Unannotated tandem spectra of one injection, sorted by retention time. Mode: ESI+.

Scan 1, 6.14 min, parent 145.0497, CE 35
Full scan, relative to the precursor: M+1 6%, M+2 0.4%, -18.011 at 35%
- S (40-100%): 126.9916
- M (10-40%): 84.9829,96.9861,98.9773,128.1518
- W (0-10%): 100.0495,109.0213

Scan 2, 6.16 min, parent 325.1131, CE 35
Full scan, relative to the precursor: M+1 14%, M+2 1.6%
- S (40-100%): 288.8745
- M (10-40%): 144.9814,162.9539,253.0540,258.7989,270.9348,288.0881
- W (0-10%): 126.9825,247.0608,258.0080,306.9873

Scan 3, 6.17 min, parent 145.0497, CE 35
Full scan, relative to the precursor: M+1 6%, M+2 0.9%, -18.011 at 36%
- S (40-100%): 126.9631
- M (10-40%): 85.0011,97.0517,99.0571,128.0587
- W (0-10%): 82.0680,109.0376

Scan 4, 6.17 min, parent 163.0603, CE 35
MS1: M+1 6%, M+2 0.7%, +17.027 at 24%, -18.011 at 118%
- S (40-100%): 117.0732,118.1177,145.0260,146.0857
- M (10-40%): 85.0529,100.0788,102.1054,103.0714,107.0252,127.0368,128.1222
- W (0-10%): 74.0678,97.0453,101.0998,115.0905,134.1164,135.1472

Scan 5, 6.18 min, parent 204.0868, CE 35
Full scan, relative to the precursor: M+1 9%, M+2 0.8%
- S (40-100%): 114.0699,158.0531
- W (0-10%): 70.0452,102.0738,186.0566

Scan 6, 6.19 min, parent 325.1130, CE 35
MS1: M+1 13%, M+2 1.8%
- S (40-100%): 288.8624
- M (10-40%): 145.0697,162.9294,258.8835,271.0090,288.0165
- W (0-10%): 127.1190,247.0490,253.0225,307.0066

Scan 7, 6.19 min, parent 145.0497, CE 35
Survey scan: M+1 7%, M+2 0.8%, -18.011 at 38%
- S (40-100%): 126.9790
- M (10-40%): 85.0764,97.0499,98.9935,100.0693,128.0692
- W (0-10%): 82.1105,109.0340

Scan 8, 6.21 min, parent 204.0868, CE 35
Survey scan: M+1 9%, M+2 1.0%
- S (40-100%): 114.0618,158.0517
- W (0-10%): 102.0832,115.1391,159.0922

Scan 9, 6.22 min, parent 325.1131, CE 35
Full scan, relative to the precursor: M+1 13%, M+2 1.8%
- S (40-100%): 288.9070
- M (10-40%): 144.9582,162.8998,252.9720,258.8344,270.9620,288.1913
- W (0-10%): 127.0248,222.9448,247.0276,306.9022

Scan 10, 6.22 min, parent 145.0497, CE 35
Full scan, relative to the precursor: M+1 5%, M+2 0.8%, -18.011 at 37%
- S (40-100%): 126.9967
- M (10-40%): 84.9845,97.0072,98.9824,100.0767,128.0804
- W (0-10%): 82.0603

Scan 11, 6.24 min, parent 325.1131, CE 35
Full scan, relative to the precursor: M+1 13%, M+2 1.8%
- S (40-100%): 288.8019
- M (10-40%): 127.0487,145.1091,162.9087,258.9127,270.9995,288.1549
- W (0-10%): 216.9335,222.9954,247.0306,253.1725,287.1516,306.9724

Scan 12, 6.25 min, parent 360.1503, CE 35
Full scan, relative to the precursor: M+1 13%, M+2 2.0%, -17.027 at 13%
- S (40-100%): 324.9946
- M (10-40%): 324.3372,342.9063
- W (0-10%): 162.9053,180.0795,288.9794,341.9599

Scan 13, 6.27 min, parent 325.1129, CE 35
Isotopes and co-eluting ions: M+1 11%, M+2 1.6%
- S (40-100%): 288.8347
- M (10-40%): 126.9934,144.9822,162.9890,252.9468,258.8817,270.9500
- W (0-10%): 247.1103,287.9191,306.9058

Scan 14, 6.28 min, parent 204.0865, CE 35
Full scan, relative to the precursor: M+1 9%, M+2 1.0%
- S (40-100%): 159.0817
- M (10-40%): 114.0913,115.0753,158.0616
- W (0-10%): 103.0551,187.0364

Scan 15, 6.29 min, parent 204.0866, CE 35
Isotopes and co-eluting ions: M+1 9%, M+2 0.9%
- S (40-100%): 114.0795,158.0565
- W (0-10%): 102.0844,159.1878,186.0723

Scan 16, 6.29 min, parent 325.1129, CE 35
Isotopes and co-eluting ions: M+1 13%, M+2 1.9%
- S (40-100%): 162.9216,271.0215,288.8744
- M (10-40%): 127.0484,145.0316,252.9601,258.8783,288.1973,306.9198
- W (0-10%): 97.0923,247.0103

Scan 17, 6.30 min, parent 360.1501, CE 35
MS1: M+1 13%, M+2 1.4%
- S (40-100%): 324.9035
- M (10-40%): 324.1627,342.8551
- W (0-10%): 163.0087,180.0186,198.1203,289.0114,342.0952

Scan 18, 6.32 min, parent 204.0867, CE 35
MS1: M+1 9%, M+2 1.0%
- S (40-100%): 114.0433,158.0619
- W (0-10%): 70.0168,102.0974,159.0676,186.0434

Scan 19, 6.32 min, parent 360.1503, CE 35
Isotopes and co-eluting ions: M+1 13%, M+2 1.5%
- S (40-100%): 324.7836
- M (10-40%): 342.6563
- W (0-10%): 163.1156,180.0405,198.0839,289.0639,306.8925

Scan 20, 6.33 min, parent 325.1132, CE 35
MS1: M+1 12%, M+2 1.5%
- S (40-100%): 162.9324,270.9735,288.9478
- M (10-40%): 127.1132,144.9741,253.0304,258.9251,288.3004,307.0535
- W (0-10%): 96.9835,216.9532,247.0051,265.0912

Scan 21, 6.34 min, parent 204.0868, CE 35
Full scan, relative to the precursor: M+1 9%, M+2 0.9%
- S (40-100%): 114.0765,158.0659
- W (0-10%): 70.0714,102.1126,115.1309,159.0805,186.0309

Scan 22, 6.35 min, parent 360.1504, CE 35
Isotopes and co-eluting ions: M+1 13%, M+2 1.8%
- S (40-100%): 324.9118,342.8954
- M (10-40%): 289.0218,324.1939,342.1227
- W (0-10%): 144.9677,163.0157,180.0422,198.1091,306.8638

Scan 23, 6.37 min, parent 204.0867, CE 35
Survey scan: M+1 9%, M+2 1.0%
- S (40-100%): 114.0620,158.0490
- W (0-10%): 70.0630,102.0462,115.0307,159.1132,168.0701,186.0215

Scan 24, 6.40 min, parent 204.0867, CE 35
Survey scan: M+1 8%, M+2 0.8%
- S (40-100%): 114.0673,158.0447
- M (10-40%): 186.0785
- W (0-10%): 70.0889,102.0600,115.0825,126.1629,159.1531,168.1158

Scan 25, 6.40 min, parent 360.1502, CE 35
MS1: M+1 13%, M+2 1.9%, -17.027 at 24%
- S (40-100%): 324.8150,342.7686
- M (10-40%): 288.9999,306.8809,324.0375,341.9984
- W (0-10%): 127.1157,162.9911,180.0521,198.1837,258.9844,276.8893

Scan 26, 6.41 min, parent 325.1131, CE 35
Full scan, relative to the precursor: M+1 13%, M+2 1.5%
- S (40-100%): 163.0941,288.9309
- M (10-40%): 127.0233,144.9326,252.9867,258.8610,270.9192,288.2055,306.9199
- W (0-10%): 97.0918,223.1121,247.0446

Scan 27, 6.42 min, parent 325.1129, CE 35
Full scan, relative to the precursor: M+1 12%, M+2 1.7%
- S (40-100%): 288.8240
- M (10-40%): 127.1062,144.9985,163.0010,258.9186,270.9529
- W (0-10%): 97.1213,246.9265,253.1658,307.0633

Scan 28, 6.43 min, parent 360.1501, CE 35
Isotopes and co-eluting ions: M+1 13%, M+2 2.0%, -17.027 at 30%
- S (40-100%): 324.7891,342.8193
- M (10-40%): 288.9258,324.0438,342.1279
- W (0-10%): 145.0303,163.0903,180.0133,198.1516,258.8351,276.8345,306.2362,306.9200

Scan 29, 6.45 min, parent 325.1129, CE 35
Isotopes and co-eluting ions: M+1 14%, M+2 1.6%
- S (40-100%): 162.9619,288.9598
- M (10-40%): 127.0274,144.9679,252.9861,258.7476,271.0693,288.2857,306.9841
- W (0-10%): 97.1050,223.0130,247.2330

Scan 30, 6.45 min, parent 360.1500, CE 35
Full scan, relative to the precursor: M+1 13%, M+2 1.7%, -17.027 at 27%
- S (40-100%): 324.2845,324.9193,342.8825
- M (10-40%): 288.9245,306.9552,342.0943
- W (0-10%): 127.0971,145.1444,162.9441,180.0113,198.1355,258.9818,276.7177,288.3156,341.2007

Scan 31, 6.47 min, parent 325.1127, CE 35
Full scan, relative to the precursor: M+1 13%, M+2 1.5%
- S (40-100%): 162.9293,288.9253
- M (10-40%): 127.0052,145.0244,258.8130,270.9926,288.2275,306.9940
- W (0-10%): 97.0285,247.2073,253.0125

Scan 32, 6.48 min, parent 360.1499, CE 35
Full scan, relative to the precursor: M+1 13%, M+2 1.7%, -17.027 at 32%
- S (40-100%): 324.8805,342.7413
- M (10-40%): 288.8108,306.8465,324.2323
- W (0-10%): 127.0555,144.8958,162.9504,180.0411,198.1281,258.8341,276.9693,323.3296,341.9555

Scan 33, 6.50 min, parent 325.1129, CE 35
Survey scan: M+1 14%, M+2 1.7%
- S (40-100%): 162.9757,270.9405,288.9102
- M (10-40%): 127.1091,145.0237,258.9122,288.1547
- W (0-10%): 97.0348,109.0401,247.1938,253.1409,258.1620,307.0389

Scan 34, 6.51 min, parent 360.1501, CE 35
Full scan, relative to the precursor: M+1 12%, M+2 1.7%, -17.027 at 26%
- S (40-100%): 324.8715,342.6817
- M (10-40%): 289.0572,306.8654,324.1801
- W (0-10%): 127.0132,145.0284,163.0276,180.0668,198.2095,258.8536,276.7661,341.7043

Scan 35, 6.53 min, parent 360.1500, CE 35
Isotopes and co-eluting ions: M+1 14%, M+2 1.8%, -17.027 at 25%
- S (40-100%): 324.9914,342.7638
- M (10-40%): 288.9633,306.8773,324.1880,341.9391
- W (0-10%): 163.0187,180.0888,198.1521,276.9353

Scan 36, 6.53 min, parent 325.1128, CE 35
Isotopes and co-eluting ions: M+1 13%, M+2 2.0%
- S (40-100%): 145.0133,163.0936,270.9209,288.8992
- M (10-40%): 127.0160,258.8944,287.9678,306.9553
- W (0-10%): 97.0993,109.0959,247.0438,253.1819,258.1746

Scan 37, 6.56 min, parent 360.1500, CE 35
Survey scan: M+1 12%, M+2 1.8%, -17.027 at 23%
- S (40-100%): 324.9409,342.7480
- M (10-40%): 288.9424,306.7437,324.1370
- W (0-10%): 127.0403,145.0290,163.0027,180.0542,198.1248,276.8177,341.1293

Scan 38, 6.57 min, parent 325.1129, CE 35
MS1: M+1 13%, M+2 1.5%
- S (40-100%): 144.9515,162.9431,270.9668,289.0693
- M (10-40%): 127.0220,258.8361,288.2942,306.9381
- W (0-10%): 97.0253,109.0251,111.9902,246.9415,252.9671

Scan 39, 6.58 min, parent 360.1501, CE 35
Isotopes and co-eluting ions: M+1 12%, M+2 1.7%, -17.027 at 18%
- S (40-100%): 324.9091,342.6695
- M (10-40%): 288.9426,306.8469,324.2343
- W (0-10%): 163.0031,180.0453,198.1435,276.7012,323.1569

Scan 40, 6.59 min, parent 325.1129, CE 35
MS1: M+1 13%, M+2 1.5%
- S (40-100%): 144.9706,162.9588,270.9191,288.9261
- M (10-40%): 127.0075,288.1743
- W (0-10%): 97.0702,109.0987,112.0963,246.9662,253.0607,258.9493,306.9073,315.1500

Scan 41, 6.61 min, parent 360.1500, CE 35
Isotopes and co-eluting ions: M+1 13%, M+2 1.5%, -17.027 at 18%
- S (40-100%): 324.8798,342.8587
- M (10-40%): 324.1631,342.0672
- W (0-10%): 162.9385,180.1039,198.1754,289.0432,307.0383

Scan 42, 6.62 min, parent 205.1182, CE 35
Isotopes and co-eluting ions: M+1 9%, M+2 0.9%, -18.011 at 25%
- S (40-100%): 187.0964
- M (10-40%): 186.0943
- W (0-10%): 126.0979,158.1390,168.0285

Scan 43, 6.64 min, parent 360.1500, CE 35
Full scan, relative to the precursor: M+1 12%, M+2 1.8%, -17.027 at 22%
- S (40-100%): 324.9046,342.8180
- M (10-40%): 324.1351,342.0541
- W (0-10%): 162.9960,180.1384,198.1111,288.8924,307.0208

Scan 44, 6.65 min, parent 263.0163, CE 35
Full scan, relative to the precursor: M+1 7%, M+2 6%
- S (40-100%): 217.1251,244.9959
- M (10-40%): 148.1375,170.9811,185.0966,199.0726,227.1141
- W (0-10%): 116.1383,147.1948,203.1161,220.7865,225.9736,228.1185,243.2730,246.0906,259.0171

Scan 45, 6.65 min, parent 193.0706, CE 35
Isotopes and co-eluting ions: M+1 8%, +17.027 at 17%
- S (40-100%): 146.9177,156.9642
- M (10-40%): 175.1123
- W (0-10%): 95.0661,128.9531,139.1279

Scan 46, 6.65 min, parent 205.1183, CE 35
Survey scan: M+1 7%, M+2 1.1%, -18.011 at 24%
- S (40-100%): 187.1477

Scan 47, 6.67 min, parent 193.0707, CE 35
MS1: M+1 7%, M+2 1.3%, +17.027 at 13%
- S (40-100%): 146.9621,156.9653
- M (10-40%): 175.0517
- W (0-10%): 128.9776,139.0228

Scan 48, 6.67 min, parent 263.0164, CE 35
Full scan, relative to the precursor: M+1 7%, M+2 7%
- S (40-100%): 216.7587,245.1631
- M (10-40%): 171.0084,198.9905,227.1421,228.1279,242.9557,244.2473
- W (0-10%): 116.0002,130.0728,136.9516,148.1812,172.9785,185.2242,199.9953,209.9868,215.0562,218.1768,219.2008,221.0292,234.1752,235.0611,236.1880,246.0776,255.2225

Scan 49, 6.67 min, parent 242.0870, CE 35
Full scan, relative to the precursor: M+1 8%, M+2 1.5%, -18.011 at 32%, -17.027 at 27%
- S (40-100%): 224.0247,224.8816
- M (10-40%): 189.0393,206.8813
- W (0-10%): 206.1862

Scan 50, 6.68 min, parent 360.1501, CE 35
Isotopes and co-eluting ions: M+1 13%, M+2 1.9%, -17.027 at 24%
- S (40-100%): 324.9302,342.6640
- M (10-40%): 324.3247
- W (0-10%): 163.1018,180.1107,198.0741,276.9155,288.8716,306.8376

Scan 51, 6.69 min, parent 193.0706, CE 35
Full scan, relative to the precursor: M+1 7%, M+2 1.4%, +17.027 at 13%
- S (40-100%): 146.9558,156.9230
- M (10-40%): 174.9187
- W (0-10%): 95.0700,129.1722,139.0246

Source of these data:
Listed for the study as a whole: Jatropha curcas, blank sample
Mass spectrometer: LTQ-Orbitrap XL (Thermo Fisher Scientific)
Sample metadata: dev stage: stage 2; organism: Jatropha curcas; tissue: fruit; isolate: KDRI2022_SE15_JC0002
Data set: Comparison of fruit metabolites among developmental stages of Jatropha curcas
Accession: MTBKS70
